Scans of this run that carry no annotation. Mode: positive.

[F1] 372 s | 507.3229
Abundant (>25%): [507.3289]
Less abundant (5-25%): [102.0704	111.0445	126.9844	171.0657	298.8625	312.9709	344.1586	346.8964	361.2510	378.4207	421.2137	435.2307	505.3391]

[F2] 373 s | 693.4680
Abundant (>25%): [301.1339	419.1812	693.4719]
Less abundant (5-25%): [183.0628	183.9498	233.1160	287.0927	354.8673	394.3352	423.3714	450.7729	451.0011	496.2533	530.7701]

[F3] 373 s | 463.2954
Abundant (>25%): [131.9004	188.0650	194.9701	197.0740	199.0964	209.0271	283.2610	336.1562	339.2212	356.1357	363.8887	405.3714	410.1846	461.2924]

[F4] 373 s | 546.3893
Abundant (>25%): [121.0622	147.0767	164.0339	184.1091	204.8839	243.1963	247.2043	250.0823	252.1766	281.1078	287.1399	366.7952	393.0359	465.1906]

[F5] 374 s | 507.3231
Abundant (>25%): [507.3296]
Less abundant (5-25%): [112.0496	127.0373	142.0634	155.0660	171.0652	381.1881	421.2181]
Low abundance (<5%): [199.0901	245.0997	357.1394	358.0616	382.1845	422.2203]

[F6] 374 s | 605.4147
Abundant (>25%): [605.4223]
Low abundance (<5%): [156.9665	235.0376	256.8730	316.1920	368.1384	379.9595	386.2863	414.1100	505.9395	509.6576	523.7140	591.8806	602.3030]

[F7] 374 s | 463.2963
Abundant (>25%): [463.3015]
Less abundant (5-25%): [62.0500	111.0430	112.0919	127.0352	151.8447	199.0958	285.0191	290.1563	332.9781	337.1557	378.1841	389.3867	403.2104]

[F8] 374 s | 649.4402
Abundant (>25%): [649.4391]
Less abundant (5-25%): [215.0817	220.9474	253.9244	315.1971	337.1204	372.1630	375.2565	424.2812	448.9072	464.8904	579.9327	620.2491	630.1077]

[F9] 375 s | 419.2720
Abundant (>25%): [419.2761]
Less abundant (5-25%): [129.0520	142.0648	153.0861	179.9606	196.0893	273.8840	292.1299	293.1161	294.1371	300.0411	321.3438	333.1675	340.2344]

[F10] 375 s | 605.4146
Abundant (>25%): [605.4210]
Less abundant (5-25%): [91.0673	175.0365	182.0762	276.8764	280.1715	388.2924	405.1078	409.1479	473.8299	526.2368	539.6534	544.4449	562.2828]

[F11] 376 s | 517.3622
Abundant (>25%): [517.3688]
Less abundant (5-25%): [114.9805	135.0948	143.0148	171.1011	203.1133	210.9253	349.1935	397.6948	424.3599	515.4261]
Low abundance (<5%): [119.0105	207.1756	240.1306]

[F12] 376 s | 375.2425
Abundant (>25%): [175.1498	184.1095	247.0515	249.1112	250.1048	263.0509	289.1474	297.8902	311.2978	315.1762	339.1523	352.9995	354.8868	368.3496]

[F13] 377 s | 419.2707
Abundant (>25%): [419.2766]
Less abundant (5-25%): [108.9472	147.0903	201.1155	202.0594	242.2726	250.1677	275.0148	279.0531	295.1927	299.0317	301.8260	315.1902	398.1869]

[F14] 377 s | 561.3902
Abundant (>25%): [561.3929]
Less abundant (5-25%): [164.9302	179.9606	238.8953	242.1085	243.0291	278.2159	357.2941	372.1519	393.1865	399.9085	419.2541	479.7969	496.4758]

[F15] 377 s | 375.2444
Abundant (>25%): [129.0655	148.0793	195.8941	204.0873	209.0850	222.9492	242.0868	249.1110	255.2268	299.6997	302.1996	311.2836	373.2932]
Less abundant (5-25%): [260.9470]

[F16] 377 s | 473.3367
Abundant (>25%): [131.0015	139.1078	214.8893	305.1521	316.8815	343.8343	360.2082	381.1870	397.2184	403.2029	409.2121	414.1348	428.7416	460.1567]

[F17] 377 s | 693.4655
Abundant (>25%): [693.4753]
Less abundant (5-25%): [107.9688	220.9359	259.1240	270.9601	391.7985	401.2071	415.7525	424.8846	459.6659	490.2997	542.0231	666.4710	690.0919]

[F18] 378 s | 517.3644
Abundant (>25%): [517.3696]
Less abundant (5-25%): [133.0619	143.0199	176.9638	182.7775	194.9090	283.1071	327.0772	327.2536	349.1769	371.1615	412.3419	417.2793	434.8373]

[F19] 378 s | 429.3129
Abundant (>25%): [429.3156]
Less abundant (5-25%): [133.0665	193.0545	230.8335	254.0450	255.0166	282.2069	311.2973	325.3194	331.1393	368.8337	371.1730	399.9836	413.0414]

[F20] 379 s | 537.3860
Abundant (>25%): [131.0834	137.0379	225.0586	236.1291	249.1045	267.0987	284.0994	299.1226	343.8486	537.3831]
Less abundant (5-25%): [321.9143	357.1518	404.8227	500.9689]

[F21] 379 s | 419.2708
Abundant (>25%): [160.9918	196.1308	293.1373	364.2269	419.2740]
Less abundant (5-25%): [94.0195	121.1017	130.8875	159.9304	214.9299	242.1763	301.1379	305.1613	417.2753]

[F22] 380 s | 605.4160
Abundant (>25%): [605.4216]
Less abundant (5-25%): [108.0535	198.9870	243.1219	309.8906	317.7887	333.9703	340.1640	349.9131	371.1678	408.7687	415.6951	422.4833	529.7939]

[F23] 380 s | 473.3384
Abundant (>25%): [167.0300	303.8033	329.0383	350.8743	367.1689	473.3407]
Less abundant (5-25%): [184.8959	264.9811	302.8292	305.1647	326.0808	331.1791	355.7941	381.1942]

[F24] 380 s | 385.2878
Abundant (>25%): [385.2921]
Less abundant (5-25%): [156.8867	169.9754	171.1138	191.0959	204.9296	260.8566	270.1445	272.9422	273.1395	313.3796	317.9484	339.2139	361.2964]

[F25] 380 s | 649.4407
Abundant (>25%): [170.1077	174.9493	207.1379	228.7847	299.2068	324.9461	350.2643	359.2338	371.1614	378.1304	379.2028	497.1982	622.5363	649.4336]

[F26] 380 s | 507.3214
Abundant (>25%): [126.0129	149.1272	155.0647	171.0643	219.1080	223.1272	227.2039	237.1355	293.1611	381.8979	401.1747	435.2150	460.1859	507.3213]

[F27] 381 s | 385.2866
Abundant (>25%): [385.2903]
Less abundant (5-25%): [95.0897	107.0832	111.0532	123.1206	150.0912	160.9210	226.9249	234.8422	269.0497	331.2695	339.3678	352.9987	378.0103]

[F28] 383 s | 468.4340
Abundant (>25%): [102.0902	311.2912	368.3546	369.3553]
Less abundant (5-25%): [83.9104	103.0965	123.1154	163.0337	173.0904	213.9564	312.2940	328.3127	329.3163	468.4375]

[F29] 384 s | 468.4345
Abundant (>25%): [311.2931	368.3499	369.3509]
Less abundant (5-25%): [82.1007	102.0901	205.1180	245.9418	252.0377	303.1377	309.0434	312.2964	328.3160	352.8494	468.4371]

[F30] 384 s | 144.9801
Abundant (>25%): [103.9596	121.9662	131.0560	131.9622]

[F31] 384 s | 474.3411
Abundant (>25%): [136.0750	152.8667	180.0912	188.1087	201.0109	218.0752	261.1429	266.9775	284.9486	305.2656	308.8965	321.9251	405.2073	435.7634]

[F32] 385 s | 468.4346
Abundant (>25%): [102.0929	311.2934	368.3478	369.3535]
Less abundant (5-25%): [117.1330	120.0897	123.1217	161.0170	204.8954	239.1257	312.2985	321.2040	323.2191	345.8185]

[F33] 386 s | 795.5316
Abundant (>25%): [135.0067	228.7546	233.0280	381.2953	434.8456	448.2664	495.7348	549.7091	584.3123	613.3288	669.7214	700.6615	714.1658	738.7723]

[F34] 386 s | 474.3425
Abundant (>25%): [121.1170	191.0767	198.2241	205.0578	237.0435	265.8891	302.1438	343.1219	346.1740	368.1804	368.8260	371.9901	373.7658	474.3395]

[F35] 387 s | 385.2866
Abundant (>25%): [385.2922]
Less abundant (5-25%): [109.0634	145.0166	150.0937	171.1008	173.0380	179.9496	183.1247	185.1124	196.1084	314.2046	359.0904	362.3110	380.0099]

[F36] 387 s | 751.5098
Abundant (>25%): [751.5184]
Less abundant (5-25%): [380.3824	569.3027]
Low abundance (<5%): [309.2042	322.9972	410.5009	423.2281	424.0926	435.2274	478.4674	522.8397	525.8112	547.3130	622.5909]

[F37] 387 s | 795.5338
Abundant (>25%): [107.9707	317.2035	795.5446]
Less abundant (5-25%): [137.1264	249.1578	267.1172	329.2440	347.0484	420.9301	430.2218	441.2147	488.2869	537.2369	697.3041]

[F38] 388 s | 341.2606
Abundant (>25%): [341.2628]
Less abundant (5-25%): [91.9391	110.0405	133.1056	230.0601	251.0781	253.0056	265.1530	266.1165	289.1673	315.8794	324.1826]
Low abundance (<5%): [151.0463]

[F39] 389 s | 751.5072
Abundant (>25%): [751.5150]
Less abundant (5-25%): [184.9772	222.9134	311.0131	395.1027	428.8032	482.9976	493.1991	508.1852	569.3032	629.4886	711.3282	748.6570	748.9511]

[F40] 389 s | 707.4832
Abundant (>25%): [707.4860]
Low abundance (<5%): [168.0994	226.1433	266.9483	309.2037	310.2133	316.6616	367.3676	390.9281	525.2847	526.2864	536.7346	625.0543	705.4971]

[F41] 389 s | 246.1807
Abundant (>25%): [207.0894	216.1427	230.1501	231.1619	246.1832]
Less abundant (5-25%): [134.0972	135.1086	148.9766	159.1134	165.9182	186.1186	194.9063	217.1475	230.1114]

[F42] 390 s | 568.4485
Abundant (>25%): [123.1182	311.2943	368.3523]
Less abundant (5-25%): [63.0702	103.0987	305.0156	312.2970	328.3163	339.1777	347.3344	369.3463	375.9396	387.2770	565.3638]

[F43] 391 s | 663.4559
Abundant (>25%): [663.4641]
Low abundance (<5%): [133.0802	170.0947	220.2496	251.0431	266.8667	327.0684	376.2500	392.8267	394.2442	481.2596	495.2560	634.3612	653.8843]

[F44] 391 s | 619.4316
Abundant (>25%): [619.4380]
Low abundance (<5%): [107.0152	220.9473	240.9635	309.6838	318.9143	334.2685	419.1636	419.2329	437.2358	440.5041	532.0960	543.8307	592.5341]

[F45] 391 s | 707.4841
Abundant (>25%): [175.9484	219.9779	226.9429	265.0911	368.3487	371.1574	375.1868	389.1901	414.1826	462.2503	509.7292	599.6678	705.5217	707.4874]

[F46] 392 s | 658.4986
Abundant (>25%): [129.9849	133.0863	140.0693	177.1132	178.1253	275.9492	281.7756	290.8855	306.8672	347.1855	354.7735	377.2406	425.1424	656.4673]

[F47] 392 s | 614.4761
Abundant (>25%): [133.0872	172.0732	177.1116	192.0849	240.8647	261.1491	272.1305	324.1642	335.3319	338.7594	374.9093	426.2388	537.3797	612.9293]

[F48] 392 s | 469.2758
Abundant (>25%): [111.0525	151.0355	152.0455	184.0157	195.0846	196.0931	229.0746]
Less abundant (5-25%): [104.9215	142.0237	185.0116	197.0948	230.0744	263.1982	375.3764]

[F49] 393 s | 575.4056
Abundant (>25%): [575.4120]
Low abundance (<5%): [151.0831	195.0676	196.0808	288.9306	361.1834	393.2013	404.7871	540.5181	543.4558	544.5931	552.5273	568.0504	573.3711]

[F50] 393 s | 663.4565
Abundant (>25%): [327.0808	663.4613]
Less abundant (5-25%): [111.0807	285.8500	399.7970	404.9553	440.1791	461.8190	495.2701	496.2612	539.9259	551.3043	552.3131	553.3369]

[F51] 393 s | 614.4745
Abundant (>25%): [133.0838	145.0480	177.1162	189.1203	283.1643	322.8760	324.0322	328.1115	330.7884	360.1591	384.9422	429.8055	441.7799	487.8391]

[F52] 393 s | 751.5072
Abundant (>25%): [151.0415	196.0780	248.0660	477.7065	554.3768	751.5135]
Less abundant (5-25%): [141.0725	152.0289	229.0894	326.9048	404.0026	469.2741	483.0897	495.0664]

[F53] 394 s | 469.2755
Abundant (>25%): [151.0351	184.0151	196.0915	229.0717]
Less abundant (5-25%): [102.0908	110.0439	111.0547	142.0184	149.0109	152.0395	195.0863	231.0759	296.1844	318.8228]

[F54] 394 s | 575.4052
Abundant (>25%): [575.4136]
Low abundance (<5%): [155.0849	199.0998	242.1459	251.9561	278.2029	302.2345	386.7449	393.2034	404.3392	416.6584	522.9320	525.2786	527.0775]

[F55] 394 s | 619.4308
Abundant (>25%): [361.1787	619.4380]
Less abundant (5-25%): [140.0815	155.9859	220.1587	238.1148	310.1542	312.0253	362.1799	392.2324	437.2293	438.2233	549.2345	617.4431]

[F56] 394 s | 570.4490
Abundant (>25%): [113.1270	133.0852	134.0882	151.1053	305.2384	311.2102	369.3508	378.2049	391.2948	407.2821	431.1274	524.5581	548.3439	568.8720]

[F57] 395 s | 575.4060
Abundant (>25%): [575.4117]
Less abundant (5-25%): [90.9779	101.0635	225.9247	235.1506	237.1693	250.1895	309.1624	361.1755	393.2769	459.2686	531.3942	553.0837	564.3842]

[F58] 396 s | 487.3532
Abundant (>25%): [487.3585]
Less abundant (5-25%): [136.9290]
Low abundance (<5%): [133.0665	195.1091	278.1193	282.9397	289.0657	310.9041	339.0528	359.7320	419.9345	433.8087	470.2746	484.2843]

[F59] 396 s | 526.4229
Abundant (>25%): [121.0973	133.0866	133.1148	142.1643	177.1174	239.1412	250.1800	330.1441	368.1003	368.7765	421.8823	436.2122	453.2825	461.2969]

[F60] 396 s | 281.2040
Abundant (>25%): [105.0703	134.0764	149.0179	149.0349	150.0279	154.0681	184.0147	185.1179	195.1091	197.0964	209.8798	211.0637	217.0448	251.1096]

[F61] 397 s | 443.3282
Abundant (>25%): [443.3332]
Less abundant (5-25%): [71.9064	123.1097	133.0643	185.8906	198.1205	204.9796	214.0555	276.8661	293.1749	334.3780	352.8533	361.0357	407.4019]

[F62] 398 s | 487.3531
Abundant (>25%): [487.3591]
Less abundant (5-25%): [140.9992	156.8894	161.0399	177.9954	223.1007	239.8807	277.0948	290.0752	323.9032	447.9846	484.7841]
Low abundance (<5%): [139.1477	295.1652]

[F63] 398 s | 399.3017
Abundant (>25%): [135.9683	143.0914	150.0939	175.1101	177.9715	180.1582	192.9938	273.1793	303.1830	307.1989	355.2090	356.2564	396.4531	397.3016]

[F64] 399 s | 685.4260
Abundant (>25%): [685.4335]
Less abundant (5-25%): [115.0188	167.0997	278.8868	381.1713	421.8622	452.8338	471.7220	484.7184	503.1413	508.9663	537.3870	547.6257	683.4246]

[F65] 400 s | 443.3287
Abundant (>25%): [443.3345]
Less abundant (5-25%): [132.9910	149.0011	169.0842	209.0562	261.1279	285.8468	295.7709	338.9396	345.3676	358.1412	380.4413	383.8848	428.3050]

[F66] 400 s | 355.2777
Abundant (>25%): [355.2827]
Less abundant (5-25%): [129.0723	160.1068	170.9969	173.0802	210.1224	242.1426	265.0949	276.9889	279.0864	282.9032	291.0830	337.1326	352.1511]

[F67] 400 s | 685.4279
Abundant (>25%): [213.9102	304.2098	319.0820	365.8588	378.2046	388.8102	403.2710	454.2413	491.6581	491.8302	504.3208	522.6722	557.0937	685.4321]

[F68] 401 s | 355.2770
Abundant (>25%): [133.0758	137.0613	159.0482	170.1131	182.1029	195.1037	195.9777	200.8700	210.0819	212.0945	229.0771	244.1657	276.9192	288.8798]

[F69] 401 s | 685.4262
Abundant (>25%): [129.9874	133.9797	158.9615	201.8641	265.9575	284.1531	297.0970	315.8477	345.1937	373.2238	377.8793	459.1452	683.4316	685.4243]

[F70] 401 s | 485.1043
Abundant (>25%): [120.9398	144.9785	151.0781	170.0482	194.9620	226.0446	242.2075	254.1816	281.1983	293.7990	305.1511	308.2149	319.7150	365.0634]

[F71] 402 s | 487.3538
Abundant (>25%): [63.0638	122.1025	184.1091	203.1413	231.9748	263.1214	280.8076	323.1045	340.7552	359.2224	363.1829	383.2292	479.1424	485.0990]

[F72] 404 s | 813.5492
Abundant (>25%): [175.0442	250.9046	374.1200	401.9127	474.2799	478.8247	525.3506	537.3956	538.4188	595.3286	809.5501	810.5621	811.5767	813.5539]

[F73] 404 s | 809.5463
Abundant (>25%): [809.5493]
Less abundant (5-25%): [238.1727	249.9219	260.0441	289.1943	319.1919	383.1866	445.0570	529.1713	539.3983	540.4204	590.1630	628.3205	731.3474]

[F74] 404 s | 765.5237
Abundant (>25%): [765.5341]
Less abundant (5-25%): [108.0804	132.9908	184.8905	226.8172	288.2068	348.7860	441.3947	471.8038	497.5580	537.5648	569.1653	623.1724	745.3004]

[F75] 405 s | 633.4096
Abundant (>25%): [225.0491	325.8582	331.2516	385.1723	389.0570	516.8452	633.4188]
Less abundant (5-25%): [283.1607	301.1449	309.1239	364.8273	388.1977	389.1787	418.2191]

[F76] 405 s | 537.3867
Abundant (>25%): [48.9309	146.8707	180.1074	202.0423	252.8822	307.1396	318.3889	353.1600	372.2439	381.9994	424.3595	437.2898	537.3910]
Less abundant (5-25%): [373.2122]

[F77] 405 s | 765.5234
Abundant (>25%): [765.5244]
Less abundant (5-25%): [103.0865	165.0758	244.9379	288.9068	326.7608	501.8696	527.3326	537.3528	537.4020	577.7256	657.3456	726.4149	754.0146]

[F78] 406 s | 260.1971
Abundant (>25%): [97.0092	106.0621	129.0768	144.0811	147.0806	147.1023	171.1088	216.1369	229.1403	230.1472	244.1724	245.1759	249.0293	260.1980]

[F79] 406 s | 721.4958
Abundant (>25%): [721.5001]
Less abundant (5-25%): [155.0673	184.8868	198.2270	220.9357	229.0770	259.9447	368.0012	415.1641	526.3412	601.4538	664.4682	685.4098	694.8630]

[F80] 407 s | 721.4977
Abundant (>25%): [721.5076]
Low abundance (<5%): [106.9517	158.9757	161.0907	287.8933	408.1664	436.2465	512.5972	525.2953	526.3027	546.3743	553.0662	606.2871	634.8695]

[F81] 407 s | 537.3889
Abundant (>25%): [537.3838]
Less abundant (5-25%): [107.0876	123.1210	132.9888	164.9125	187.1223	264.1627	268.8611	281.0519	450.2376	478.3642	496.0551	516.3216	516.8419]

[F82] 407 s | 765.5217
Abundant (>25%): [250.1774	385.1770	765.5284]
Less abundant (5-25%): [131.0677	188.0955	310.1788	374.3018	406.1864	518.1685	538.4175	648.3302	673.4213	685.4288	686.4238]

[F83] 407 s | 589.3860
Abundant (>25%): [196.9404	432.2937	440.0961	506.8319	589.3856]
Less abundant (5-25%): [184.8936	192.8946	211.9239	319.8686	361.2066	368.2500	406.0540	501.5494	568.0511]

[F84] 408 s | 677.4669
Abundant (>25%): [307.8067	311.2481	327.0979	357.0914	414.3905	438.3484	460.0847	487.1497	538.3923	601.6061	607.3873	607.4177	660.9032	661.4355]

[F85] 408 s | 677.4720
Abundant (>25%): [161.0252	262.9286	311.1122	392.2407	439.1859	439.2096	439.7542	499.2302	550.6494	552.8888	575.6671	618.0820	671.7031	673.1896]

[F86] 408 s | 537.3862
Abundant (>25%): [133.0991	173.1015	176.1102	226.0332	245.9426	250.1619	273.0517	293.1008	299.1321	301.1320	356.2234	479.1877	527.1694	535.3122]

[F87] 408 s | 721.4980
Abundant (>25%): [721.5001]
Less abundant (5-25%): [133.0647	176.9882	185.8287	190.9948	246.1487	302.1449	321.1945	322.7051	395.0009	408.2191	562.3499	685.4343	719.5024]

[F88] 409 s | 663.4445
Abundant (>25%): [383.1478	431.6902	439.1964	443.3510	495.2591	551.3396	552.3288]
Less abundant (5-25%): [251.0515	258.9099	327.0742	374.3113	425.8297	440.2008	496.2617]

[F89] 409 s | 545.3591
Abundant (>25%): [188.7787	189.0386	198.9680	286.1368	303.2322	311.2527	346.1640	357.7164	379.2085	405.0283	463.7854	490.3095	541.5331	545.3641]

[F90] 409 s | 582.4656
Abundant (>25%): [102.0909	115.0383	123.1197	135.1228	145.9054	158.9633	209.0710	311.2891	311.3229	312.2964	368.3554	369.3548	454.8405	498.7012]

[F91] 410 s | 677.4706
Abundant (>25%): [101.0577	144.0407	187.9017	210.8476	383.1422	389.7962	439.2162	481.2546	551.3262	554.3634	595.8009	608.4158	674.7131	675.4463]

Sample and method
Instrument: maXis
Run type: standard
Dose: 10 µM
Extract: methanol
Project: NIH Pharmacologically Active Library
